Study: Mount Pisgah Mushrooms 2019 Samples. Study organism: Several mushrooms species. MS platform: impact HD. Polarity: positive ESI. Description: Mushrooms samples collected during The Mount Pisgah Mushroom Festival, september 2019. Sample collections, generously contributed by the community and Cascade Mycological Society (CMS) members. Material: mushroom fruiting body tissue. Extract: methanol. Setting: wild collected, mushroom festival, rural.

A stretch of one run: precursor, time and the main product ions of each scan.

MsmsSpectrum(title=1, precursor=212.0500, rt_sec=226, mz_array=[198.074, 172.055, 170.073, 170.040, 158.070, 155.041, 154.043, 153.034, 145.038, 142.042, 141.048, 128.960, 127.028, 84.930], intensity_array=[118, 197, 343, 111, 71, 282, 999, 67, 78, 76, 90, 70, 116, 89])

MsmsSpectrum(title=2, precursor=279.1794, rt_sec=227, mz_array=[279.180, 234.095, 233.073, 196.076, 172.093, 147.024, 129.044, 121.074, 120.054, 108.018, 106.037, 105.043, 104.025, 91.025], intensity_array=[999, 138, 58, 53, 75, 64, 80, 63, 269, 92, 56, 67, 123, 317])

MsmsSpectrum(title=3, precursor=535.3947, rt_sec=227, mz_array=[280.184, 279.180, 277.164], intensity_array=[193, 999, 106])

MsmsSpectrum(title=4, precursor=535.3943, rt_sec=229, mz_array=[280.182, 279.179, 278.167, 277.164], intensity_array=[177, 999, 98, 609])

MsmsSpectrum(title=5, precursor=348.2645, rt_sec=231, mz_array=[277.202, 239.127, 234.132, 199.094, 188.123, 173.096, 155.084, 149.109, 133.077, 125.070, 109.074, 107.057, 105.043, 95.056], intensity_array=[409, 309, 387, 251, 632, 425, 944, 338, 308, 235, 999, 339, 316, 307])

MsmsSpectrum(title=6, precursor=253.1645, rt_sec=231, mz_array=[224.053, 196.056, 167.052, 151.088, 149.074, 145.077, 133.074, 123.055, 121.075, 119.058, 109.037, 107.058, 105.042, 81.040], intensity_array=[293, 999, 125, 127, 92, 76, 122, 73, 82, 107, 101, 108, 121, 142])

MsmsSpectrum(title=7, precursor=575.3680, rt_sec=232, mz_array=[575.368, 573.354, 573.270, 572.352, 530.366, 529.358, 517.251, 350.216, 349.211, 348.206, 330.196, 293.160, 170.039, 86.065], intensity_array=[999, 19, 13, 13, 17, 29, 23, 15, 56, 203, 29, 15, 12, 19])

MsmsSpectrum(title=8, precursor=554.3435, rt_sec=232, mz_array=[554.343, 552.333, 536.334, 518.325, 295.173, 293.158, 278.174, 250.089, 185.057, 184.053, 124.974, 120.055, 104.079, 86.065], intensity_array=[111, 52, 59, 33, 60, 87, 40, 33, 54, 999, 43, 40, 237, 70])

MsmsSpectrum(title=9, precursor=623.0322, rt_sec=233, mz_array=[623.031, 558.014, 540.003, 477.985, 475.990, 455.981, 443.311, 425.299, 415.963, 393.963, 331.943, 189.071, 143.061, 123.090], intensity_array=[999, 261, 774, 306, 151, 121, 140, 135, 92, 144, 93, 464, 116, 204])

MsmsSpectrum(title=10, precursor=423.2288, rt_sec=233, mz_array=[423.228, 421.203, 295.213, 266.160, 261.166, 245.172, 226.126, 204.037, 203.034, 202.020, 201.018, 114.028, 93.041, 81.039], intensity_array=[999, 18, 23, 21, 24, 21, 27, 52, 520, 28, 471, 23, 14, 14])

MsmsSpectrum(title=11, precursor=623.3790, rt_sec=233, mz_array=[558.015, 540.003, 477.985, 461.321, 444.313, 443.310, 426.303, 425.298, 408.289, 407.287, 301.166, 283.156, 189.072, 123.091], intensity_array=[304, 999, 373, 328, 336, 962, 311, 896, 219, 433, 242, 228, 639, 309])

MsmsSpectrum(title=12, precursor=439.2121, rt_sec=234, mz_array=[425.302, 407.282, 379.290, 300.161, 255.161, 219.030, 185.116, 184.112, 168.078, 166.061, 159.069, 156.056, 141.068, 95.057], intensity_array=[177, 102, 115, 120, 143, 999, 111, 192, 144, 99, 99, 99, 112, 207])

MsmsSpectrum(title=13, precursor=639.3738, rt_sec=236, mz_array=[637.357, 443.308, 426.300, 425.298, 408.293, 407.287, 383.286, 301.165, 300.160, 293.157, 283.156, 281.138, 277.166, 123.090], intensity_array=[133, 686, 260, 999, 145, 485, 134, 160, 170, 172, 207, 154, 109, 131])

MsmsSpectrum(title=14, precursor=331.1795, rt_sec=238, mz_array=[331.179, 285.171, 267.161, 229.106, 227.126, 215.089, 204.091, 203.088, 188.064, 171.059, 161.073, 157.078, 157.042, 145.042], intensity_array=[273, 61, 66, 67, 81, 144, 122, 999, 75, 165, 75, 53, 62, 112])

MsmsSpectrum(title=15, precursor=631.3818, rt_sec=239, mz_array=[631.382, 519.258, 506.310, 505.308, 504.301, 503.295, 475.293, 474.291, 459.267, 449.245, 353.186, 203.034, 201.018, 186.031], intensity_array=[999, 34, 63, 277, 599, 806, 121, 355, 32, 35, 31, 131, 68, 39])

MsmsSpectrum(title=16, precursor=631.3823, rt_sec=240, mz_array=[631.382, 629.359, 628.356, 506.309, 505.307, 504.300, 503.295, 475.298, 474.290, 449.245, 353.188, 203.033, 201.019, 186.029], intensity_array=[999, 79, 60, 82, 363, 757, 919, 110, 462, 55, 56, 217, 86, 76])

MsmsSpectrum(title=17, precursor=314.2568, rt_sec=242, mz_array=[269.176, 227.126, 213.110, 213.072, 199.055, 188.059, 187.055, 171.059, 159.058, 158.132, 158.095, 145.042, 140.082, 95.056], intensity_array=[141, 137, 104, 197, 109, 150, 999, 208, 143, 437, 368, 106, 405, 206])

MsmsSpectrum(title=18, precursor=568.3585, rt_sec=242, mz_array=[568.362, 550.349, 537.337, 536.331, 519.326, 518.322, 472.154, 310.132, 258.097, 185.056, 184.053, 124.973, 104.079, 86.066], intensity_array=[71, 75, 33, 89, 53, 183, 23, 44, 36, 57, 999, 28, 274, 40])

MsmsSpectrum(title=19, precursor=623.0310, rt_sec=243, mz_array=[623.032, 558.015, 541.008, 540.003, 477.985, 475.991, 455.982, 427.313, 415.966, 413.969, 409.303, 393.963, 331.944, 289.928], intensity_array=[999, 229, 89, 780, 264, 153, 164, 73, 96, 127, 51, 152, 64, 50])

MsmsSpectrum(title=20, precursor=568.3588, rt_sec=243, mz_array=[568.358, 566.322, 551.344, 519.325, 518.323, 310.132, 295.170, 260.077, 185.059, 184.053, 132.077, 124.972, 120.055, 104.079], intensity_array=[139, 89, 60, 59, 144, 89, 67, 85, 81, 999, 62, 78, 78, 216])

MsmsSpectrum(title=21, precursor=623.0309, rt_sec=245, mz_array=[623.031, 558.017, 541.006, 540.003, 477.984, 475.988, 457.977, 455.982, 415.964, 413.969, 393.962, 351.953, 331.945, 289.931], intensity_array=[999, 264, 74, 804, 296, 150, 47, 137, 76, 102, 142, 60, 86, 43])

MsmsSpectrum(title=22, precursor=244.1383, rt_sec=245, mz_array=[228.060, 198.125, 187.055, 142.098, 133.079, 132.077, 131.059, 123.025, 121.056, 105.043, 103.025, 86.066, 85.034, 81.042], intensity_array=[56, 61, 57, 120, 55, 200, 53, 38, 44, 87, 44, 999, 79, 53])

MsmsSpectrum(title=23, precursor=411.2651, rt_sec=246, mz_array=[411.264, 409.307, 383.089, 294.202, 293.197, 275.189, 196.187, 177.107, 151.089, 147.061, 141.068, 123.054, 117.045, 95.056], intensity_array=[999, 44, 48, 37, 195, 41, 78, 54, 250, 37, 65, 73, 37, 171])

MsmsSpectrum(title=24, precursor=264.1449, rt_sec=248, mz_array=[248.092, 230.080, 220.093, 203.069, 175.040, 147.094, 146.095, 117.043, 115.027, 92.028, 91.025, 87.069, 86.066], intensity_array=[63, 34, 46, 37, 45, 25, 163, 23, 44, 95, 999, 22, 703])

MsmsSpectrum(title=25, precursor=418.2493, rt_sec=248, mz_array=[418.249, 416.277, 401.234, 400.246, 334.197, 333.194, 306.102, 197.113, 149.110, 144.020, 136.036, 108.014, 105.041, 86.064], intensity_array=[999, 12, 10, 17, 42, 235, 11, 8, 10, 22, 45, 10, 9, 10])

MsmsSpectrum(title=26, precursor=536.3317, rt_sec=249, mz_array=[519.325, 518.321, 500.307, 258.094, 185.056, 184.053, 124.974, 104.079, 86.067], intensity_array=[67, 237, 35, 26, 62, 999, 51, 187, 40])

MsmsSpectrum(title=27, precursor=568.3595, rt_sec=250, mz_array=[568.361, 566.352, 550.349, 537.336, 536.332, 519.325, 518.321, 185.056, 184.053, 124.974, 104.079, 86.066], intensity_array=[124, 35, 33, 30, 108, 23, 63, 48, 999, 28, 271, 26])

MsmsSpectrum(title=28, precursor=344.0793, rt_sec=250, mz_array=[315.052, 314.049, 313.054, 312.051, 269.044, 268.040, 267.047, 266.043, 240.216, 212.976, 198.979, 197.985, 196.981, 72.048], intensity_array=[27, 278, 104, 999, 23, 157, 50, 552, 27, 80, 140, 50, 459, 43])

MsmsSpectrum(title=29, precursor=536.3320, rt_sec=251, mz_array=[519.322, 518.321, 500.311, 258.096, 185.057, 184.053, 124.974, 104.079, 86.067], intensity_array=[66, 226, 34, 25, 65, 999, 41, 232, 43])

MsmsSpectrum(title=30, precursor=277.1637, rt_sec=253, mz_array=[277.164, 275.263, 275.162, 274.260, 257.250, 219.094, 218.087, 217.080, 205.079, 201.083, 191.099, 189.081, 177.075, 88.046], intensity_array=[999, 236, 326, 56, 46, 123, 237, 43, 107, 56, 43, 44, 60, 34])

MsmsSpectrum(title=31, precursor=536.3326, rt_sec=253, mz_array=[534.316, 519.325, 518.321, 500.309, 279.170, 278.167, 277.163, 258.095, 185.056, 184.053, 124.975, 104.079, 86.066], intensity_array=[23, 69, 200, 27, 112, 136, 171, 32, 56, 999, 48, 223, 47])

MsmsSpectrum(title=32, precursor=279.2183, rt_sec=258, mz_array=[277.164, 147.094, 135.092, 131.061, 121.075, 109.074, 107.058, 105.043, 95.056, 93.040, 91.025, 81.039, 79.023, 67.022], intensity_array=[999, 52, 33, 35, 63, 48, 36, 41, 132, 62, 32, 97, 57, 46])

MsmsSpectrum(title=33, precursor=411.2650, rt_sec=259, mz_array=[411.264, 409.249, 396.240, 368.218, 353.195, 334.171, 278.164, 252.179, 245.052, 208.116, 202.067, 196.981, 121.075, 103.026], intensity_array=[999, 838, 37, 72, 92, 36, 36, 37, 42, 39, 113, 38, 36, 36])

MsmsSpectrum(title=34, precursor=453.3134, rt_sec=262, mz_array=[453.312, 440.304, 423.122, 421.298, 371.120, 367.169, 349.166, 319.211, 299.185, 294.155, 280.061, 145.075, 140.044, 116.048], intensity_array=[999, 37, 89, 34, 32, 33, 28, 79, 31, 27, 86, 26, 103, 28])

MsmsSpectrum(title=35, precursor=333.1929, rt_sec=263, mz_array=[333.194, 271.191, 189.107, 173.111, 147.094, 145.077, 143.062, 135.090, 131.061, 121.074, 107.055, 105.042, 98.956, 93.041], intensity_array=[999, 84, 116, 82, 117, 96, 93, 98, 149, 118, 131, 132, 86, 95])

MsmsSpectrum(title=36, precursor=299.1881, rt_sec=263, mz_array=[299.187, 284.163, 197.113, 185.113, 183.096, 171.096, 169.079, 159.095, 157.080, 147.094, 146.081, 145.078, 131.061, 119.058], intensity_array=[339, 56, 127, 43, 52, 69, 67, 42, 49, 65, 85, 999, 100, 44])

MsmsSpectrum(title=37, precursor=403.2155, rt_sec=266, mz_array=[258.135, 245.122, 244.117, 212.123, 203.071, 202.067, 189.055, 188.051, 176.051, 170.076, 156.059, 131.024, 109.073, 103.027], intensity_array=[24, 171, 999, 45, 39, 205, 57, 432, 72, 25, 35, 47, 34, 26])

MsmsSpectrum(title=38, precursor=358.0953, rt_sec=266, mz_array=[338.202, 328.065, 327.071, 326.068, 282.058, 280.060, 262.050, 212.975, 198.979, 196.981, 182.059, 164.048, 86.066, 84.050], intensity_array=[70, 309, 123, 999, 67, 251, 43, 64, 94, 417, 62, 41, 61, 39])

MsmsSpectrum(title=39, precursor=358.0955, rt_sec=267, mz_array=[328.065, 327.071, 326.068, 282.055, 280.059, 262.048, 212.977, 198.977, 197.985, 196.980, 182.060, 164.050, 130.062, 86.067], intensity_array=[291, 113, 999, 74, 233, 44, 52, 151, 37, 450, 50, 51, 34, 65])

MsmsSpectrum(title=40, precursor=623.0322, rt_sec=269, mz_array=[623.032, 558.014, 541.010, 540.003, 477.985, 475.989, 457.975, 455.980, 415.967, 413.970, 393.964, 351.949, 331.941, 289.928], intensity_array=[999, 264, 103, 829, 316, 154, 39, 142, 108, 108, 152, 50, 81, 48])

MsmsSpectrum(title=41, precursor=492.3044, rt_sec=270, mz_array=[492.304, 474.291, 459.126, 309.232, 266.045, 258.094, 185.056, 184.053, 124.974, 104.079, 86.066], intensity_array=[112, 43, 52, 32, 28, 20, 58, 999, 82, 236, 58])

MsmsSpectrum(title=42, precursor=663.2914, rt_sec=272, mz_array=[473.259, 437.189, 339.269, 338.266, 337.263, 290.991, 247.041, 234.960, 229.030, 211.018, 173.000, 154.988, 98.956, 95.056], intensity_array=[25, 27, 31, 256, 999, 27, 32, 50, 59, 42, 44, 230, 39, 23])

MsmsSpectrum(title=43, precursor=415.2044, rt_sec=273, mz_array=[135.056, 133.041, 120.063, 119.059, 117.044, 107.058, 91.025], intensity_array=[177, 24, 106, 999, 22, 117, 37])

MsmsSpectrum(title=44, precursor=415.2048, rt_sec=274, mz_array=[212.126, 136.060, 135.056, 133.040, 120.063, 119.059, 107.058, 91.025], intensity_array=[23, 22, 129, 23, 101, 999, 89, 43])

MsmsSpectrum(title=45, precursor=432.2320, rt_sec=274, mz_array=[147.042, 136.059, 135.056, 133.039, 129.029, 120.063, 119.059, 111.017, 108.061, 107.058, 105.042, 91.024, 84.998, 83.019], intensity_array=[27, 91, 601, 28, 54, 116, 999, 23, 22, 255, 25, 35, 21, 22])

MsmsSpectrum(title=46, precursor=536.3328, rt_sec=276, mz_array=[536.329, 518.321, 337.268, 261.041, 244.117, 238.074, 185.055, 184.053, 146.957, 124.974, 119.060, 104.080, 95.056, 86.064], intensity_array=[168, 46, 43, 70, 51, 50, 62, 999, 57, 66, 48, 163, 42, 49])

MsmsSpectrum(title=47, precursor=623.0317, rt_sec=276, mz_array=[623.031, 558.015, 541.009, 540.003, 477.985, 475.991, 457.976, 455.982, 415.965, 413.969, 393.963, 351.951, 331.943, 289.932], intensity_array=[999, 202, 52, 767, 321, 152, 45, 110, 110, 133, 198, 46, 60, 66])

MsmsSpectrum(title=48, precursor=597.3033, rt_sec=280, mz_array=[339.270, 338.267, 337.263, 335.064, 263.222, 261.022, 173.000, 154.987, 123.091, 109.075, 107.058, 98.955, 95.057, 81.039], intensity_array=[32, 239, 999, 39, 68, 52, 42, 156, 33, 37, 29, 66, 59, 42])

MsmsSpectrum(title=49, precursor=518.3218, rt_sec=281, mz_array=[518.321, 405.329, 388.321, 387.318, 338.266, 337.263, 184.053, 147.094, 123.091, 119.059, 109.073, 107.058, 104.079, 95.056], intensity_array=[114, 149, 92, 260, 107, 892, 999, 131, 89, 88, 91, 87, 267, 142])

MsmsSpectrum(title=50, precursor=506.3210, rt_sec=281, mz_array=[506.320, 488.309, 473.142, 323.247, 258.095, 185.056, 184.053, 124.974, 104.079, 86.066], intensity_array=[116, 39, 40, 36, 24, 70, 999, 58, 244, 52])

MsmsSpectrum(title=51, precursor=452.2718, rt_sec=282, mz_array=[312.250, 311.247, 281.252, 280.250, 237.206, 184.052, 173.001, 154.988, 149.108, 135.092, 121.075, 98.955, 95.057, 93.041], intensity_array=[185, 999, 50, 183, 36, 31, 36, 110, 34, 39, 54, 65, 46, 31])

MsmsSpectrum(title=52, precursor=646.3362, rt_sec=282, mz_array=[338.267, 337.263, 337.093, 335.209, 333.196, 230.086, 213.077, 212.074, 195.066, 194.062, 176.050, 148.052], intensity_array=[70, 258, 25, 39, 32, 118, 115, 999, 24, 234, 92, 76])

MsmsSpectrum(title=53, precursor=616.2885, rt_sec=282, mz_array=[540.003, 457.224, 338.266, 337.263, 312.251, 311.246, 311.201, 226.054, 209.046, 208.042, 164.996], intensity_array=[33, 22, 22, 83, 32, 138, 23, 110, 138, 999, 35])

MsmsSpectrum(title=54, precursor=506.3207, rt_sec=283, mz_array=[506.320, 475.140, 474.147, 473.143, 314.046, 295.130, 282.058, 280.060, 247.128, 219.133, 184.053, 124.975, 120.055, 104.079], intensity_array=[168, 174, 103, 445, 117, 51, 57, 201, 93, 57, 999, 53, 138, 243])

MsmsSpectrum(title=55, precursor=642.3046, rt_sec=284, mz_array=[556.301, 339.270, 338.267, 337.263, 263.222, 209.046, 208.042, 188.072, 95.056], intensity_array=[35, 32, 240, 999, 22, 54, 448, 37, 26])

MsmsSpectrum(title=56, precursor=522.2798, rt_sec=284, mz_array=[351.264, 350.259, 338.267, 337.263, 263.222, 245.211, 173.000, 154.988, 109.074, 106.022, 98.955, 95.057, 88.009, 81.039], intensity_array=[35, 130, 264, 999, 112, 43, 153, 140, 32, 47, 83, 57, 73, 31])

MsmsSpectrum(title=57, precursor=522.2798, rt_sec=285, mz_array=[350.260, 338.267, 337.263, 263.222, 184.054, 173.000, 154.987, 121.075, 109.073, 106.023, 98.956, 95.056, 88.010, 81.040], intensity_array=[138, 245, 999, 102, 55, 161, 126, 46, 50, 55, 122, 76, 95, 47])

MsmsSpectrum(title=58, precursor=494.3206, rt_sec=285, mz_array=[494.320, 476.310, 473.192, 313.262, 311.248, 258.095, 185.056, 184.053, 166.042, 124.974, 104.079, 86.067], intensity_array=[120, 39, 26, 37, 54, 20, 84, 999, 20, 55, 239, 46])

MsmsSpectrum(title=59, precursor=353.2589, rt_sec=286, mz_array=[261.207, 243.197, 173.111, 163.127, 149.109, 145.078, 135.092, 133.077, 131.061, 123.091, 121.075, 107.058, 95.056, 93.041], intensity_array=[999, 456, 361, 336, 524, 384, 627, 329, 464, 332, 597, 519, 597, 629])

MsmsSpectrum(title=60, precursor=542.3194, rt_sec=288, mz_array=[542.320, 484.248, 483.244, 359.245, 339.274, 338.267, 337.264, 263.223, 184.053, 164.971, 146.958, 109.073, 95.056, 86.066], intensity_array=[189, 165, 536, 57, 27, 134, 616, 25, 67, 45, 999, 42, 37, 73])

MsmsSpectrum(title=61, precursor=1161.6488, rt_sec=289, mz_array=[686.272, 522.344, 521.341, 520.337, 502.327, 478.288, 337.264, 208.042, 185.057, 184.053], intensity_array=[23, 47, 203, 722, 25, 41, 40, 37, 54, 999])

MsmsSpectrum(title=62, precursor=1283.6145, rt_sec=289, mz_array=[643.309, 642.305, 624.293, 478.288, 338.267, 337.264, 227.058, 226.054, 209.045, 208.042], intensity_array=[23, 77, 42, 23, 49, 211, 35, 330, 102, 999])

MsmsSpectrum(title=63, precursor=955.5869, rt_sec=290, mz_array=[480.294, 479.292, 478.289, 461.281, 460.278, 417.234, 339.270, 338.267, 337.264, 306.267, 263.223, 216.046], intensity_array=[39, 261, 999, 62, 232, 42, 25, 187, 838, 47, 34, 41])

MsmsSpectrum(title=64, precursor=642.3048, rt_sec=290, mz_array=[338.267, 337.263, 226.054, 209.046, 208.042, 164.997], intensity_array=[26, 109, 100, 114, 999, 27])

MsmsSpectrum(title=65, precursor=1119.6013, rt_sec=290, mz_array=[642.305, 624.293, 521.340, 520.337, 479.291, 478.289, 460.278, 338.267, 337.264, 227.058, 226.054, 209.045, 208.042, 184.054], intensity_array=[72, 33, 33, 140, 118, 447, 111, 140, 602, 33, 313, 109, 999, 35])

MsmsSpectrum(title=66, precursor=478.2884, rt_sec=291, mz_array=[338.267, 337.264, 307.272, 306.268, 263.223, 245.212, 216.044, 161.110, 154.988, 135.092, 133.076, 109.074, 95.057, 81.039], intensity_array=[251, 999, 40, 245, 60, 30, 31, 32, 51, 30, 38, 54, 43, 58])

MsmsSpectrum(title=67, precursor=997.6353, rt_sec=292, mz_array=[522.344, 521.341, 520.337, 502.326, 184.053, 104.079], intensity_array=[55, 286, 999, 43, 215, 91])

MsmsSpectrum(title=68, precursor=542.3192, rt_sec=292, mz_array=[542.319, 502.327, 485.251, 484.248, 483.244, 473.193, 439.216, 338.267, 337.264, 337.195, 146.958, 105.083, 104.079, 86.066], intensity_array=[156, 31, 42, 285, 999, 28, 23, 40, 134, 22, 212, 27, 359, 52])

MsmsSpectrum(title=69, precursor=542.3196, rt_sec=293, mz_array=[542.319, 485.250, 484.248, 483.244, 439.217, 338.268, 337.263, 184.053, 146.958, 105.082, 104.079, 86.066], intensity_array=[143, 41, 270, 999, 27, 36, 124, 26, 231, 25, 351, 45])

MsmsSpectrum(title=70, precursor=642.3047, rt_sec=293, mz_array=[337.264, 226.054, 209.046, 208.042, 164.997], intensity_array=[75, 101, 117, 999, 30])

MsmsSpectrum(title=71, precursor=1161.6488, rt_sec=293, mz_array=[542.318, 522.343, 521.340, 520.337, 502.326, 478.289, 337.262, 184.053, 104.079], intensity_array=[26, 53, 285, 999, 43, 22, 24, 185, 104])

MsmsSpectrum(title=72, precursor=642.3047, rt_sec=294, mz_array=[337.263, 226.054, 209.046, 208.042, 164.996], intensity_array=[76, 114, 115, 999, 30])

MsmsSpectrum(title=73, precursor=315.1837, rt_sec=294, mz_array=[315.182, 284.073, 282.076, 227.125, 213.110, 211.992, 209.114, 199.093, 196.982, 188.095, 187.092, 171.060, 147.057, 131.061], intensity_array=[74, 86, 250, 90, 142, 108, 75, 133, 83, 112, 999, 160, 83, 70])

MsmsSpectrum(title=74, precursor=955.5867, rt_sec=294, mz_array=[543.325, 542.320, 521.340, 520.337, 484.250, 483.243, 479.294, 478.289, 460.280, 338.264, 337.265, 208.043, 184.053, 104.079], intensity_array=[215, 698, 252, 999, 109, 351, 87, 312, 87, 97, 392, 86, 205, 582])

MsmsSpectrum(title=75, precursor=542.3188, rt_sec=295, mz_array=[542.319, 502.326, 485.249, 484.247, 483.244, 473.192, 439.216, 337.263, 184.053, 146.958, 105.082, 104.079, 86.066], intensity_array=[145, 30, 42, 288, 999, 29, 30, 76, 20, 201, 25, 371, 50])

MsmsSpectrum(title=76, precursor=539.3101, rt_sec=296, mz_array=[539.310, 502.327, 484.247, 483.244, 337.263, 146.958, 104.079, 86.067], intensity_array=[32, 34, 179, 999, 54, 121, 358, 40])

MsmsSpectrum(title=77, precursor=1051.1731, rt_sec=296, mz_array=[1039.675, 558.293, 544.325, 543.321, 542.319, 522.345, 521.340, 520.337, 502.326, 483.246, 337.264, 208.042, 184.053, 104.079], intensity_array=[47, 49, 52, 310, 999, 41, 218, 703, 34, 150, 67, 31, 86, 172])

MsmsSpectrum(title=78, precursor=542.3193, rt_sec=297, mz_array=[542.318, 485.250, 484.247, 483.243, 457.228, 439.215, 338.267, 337.265, 176.971, 146.958, 105.082, 104.079, 86.066], intensity_array=[134, 45, 297, 999, 26, 36, 33, 99, 23, 255, 25, 332, 55])

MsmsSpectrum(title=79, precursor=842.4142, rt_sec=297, mz_array=[562.168, 544.156, 543.324, 542.319, 484.248, 483.244, 410.164, 409.161, 408.158, 390.147, 372.135, 338.267, 337.263, 104.079], intensity_array=[34, 30, 80, 121, 38, 86, 41, 238, 999, 111, 36, 64, 287, 41])

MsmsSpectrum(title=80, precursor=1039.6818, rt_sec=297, mz_array=[1039.682, 542.320, 522.349, 521.340, 520.337, 502.323, 483.248, 339.278, 338.268, 337.264, 313.256, 208.040, 184.052, 104.079], intensity_array=[93, 122, 57, 338, 999, 36, 82, 40, 56, 154, 35, 74, 256, 126])

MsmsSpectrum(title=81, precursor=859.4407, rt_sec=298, mz_array=[562.169, 544.157, 542.320, 528.119, 483.245, 430.141, 426.171, 410.164, 409.161, 408.158, 390.147, 372.134, 338.267, 337.263], intensity_array=[44, 33, 70, 29, 37, 56, 38, 36, 232, 999, 105, 28, 78, 352])

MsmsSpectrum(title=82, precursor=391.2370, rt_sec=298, mz_array=[391.235, 263.223, 245.210, 163.127, 161.111, 147.091, 135.092, 133.077, 123.090, 121.074, 109.074, 107.059, 95.057, 81.039], intensity_array=[999, 400, 419, 180, 243, 232, 169, 265, 240, 167, 370, 152, 416, 330])

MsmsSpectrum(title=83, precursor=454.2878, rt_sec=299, mz_array=[338.266, 337.263, 313.262, 263.222, 245.211, 173.000, 154.987, 133.076, 123.091, 109.074, 107.058, 98.956, 95.056, 81.039], intensity_array=[229, 999, 194, 83, 50, 65, 120, 40, 55, 89, 41, 118, 112, 59])

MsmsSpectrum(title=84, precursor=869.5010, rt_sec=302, mz_array=[418.237, 417.234, 339.270, 338.267, 337.264, 264.226, 263.223, 246.214, 245.211, 173.000, 154.988, 151.124, 98.956, 95.056], intensity_array=[36, 139, 28, 237, 999, 111, 518, 38, 175, 112, 400, 25, 52, 27])

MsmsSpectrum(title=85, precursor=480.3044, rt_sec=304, mz_array=[341.286, 340.282, 339.279, 309.286, 308.283, 265.238, 216.046, 154.988, 135.092, 121.076, 109.074, 98.956, 97.073, 95.057], intensity_array=[30, 261, 999, 37, 162, 40, 20, 46, 27, 24, 20, 25, 22, 28])

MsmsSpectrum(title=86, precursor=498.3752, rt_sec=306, mz_array=[498.375, 481.367, 480.364, 237.136, 236.133, 144.078], intensity_array=[891, 61, 178, 118, 999, 49])

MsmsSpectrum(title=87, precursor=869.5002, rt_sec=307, mz_array=[545.339, 544.335, 485.260, 418.236, 417.233, 338.266, 337.263, 264.226, 263.223, 245.211, 173.000, 154.988, 104.079, 98.956], intensity_array=[72, 300, 135, 73, 271, 235, 999, 162, 848, 259, 163, 554, 80, 57])

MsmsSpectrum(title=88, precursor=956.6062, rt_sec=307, mz_array=[524.359, 523.356, 522.353, 504.342, 184.053, 104.079], intensity_array=[57, 287, 999, 57, 230, 109])

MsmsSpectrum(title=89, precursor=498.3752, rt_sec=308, mz_array=[498.375, 481.367, 480.364, 337.264, 237.136, 236.133, 184.053, 144.078], intensity_array=[768, 49, 161, 24, 118, 999, 50, 51])

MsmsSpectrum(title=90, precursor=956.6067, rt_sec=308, mz_array=[544.337, 524.360, 523.356, 522.353, 521.341, 520.338, 504.344, 339.279, 185.057, 184.053, 104.079], intensity_array=[23, 51, 292, 999, 32, 93, 60, 36, 21, 268, 135])

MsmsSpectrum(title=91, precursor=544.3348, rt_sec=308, mz_array=[544.335, 542.320, 487.270, 486.263, 485.260, 484.243, 483.242, 340.283, 339.278, 337.267, 146.958, 105.082, 104.078, 86.067], intensity_array=[157, 46, 63, 314, 999, 52, 239, 37, 176, 38, 276, 34, 324, 88])
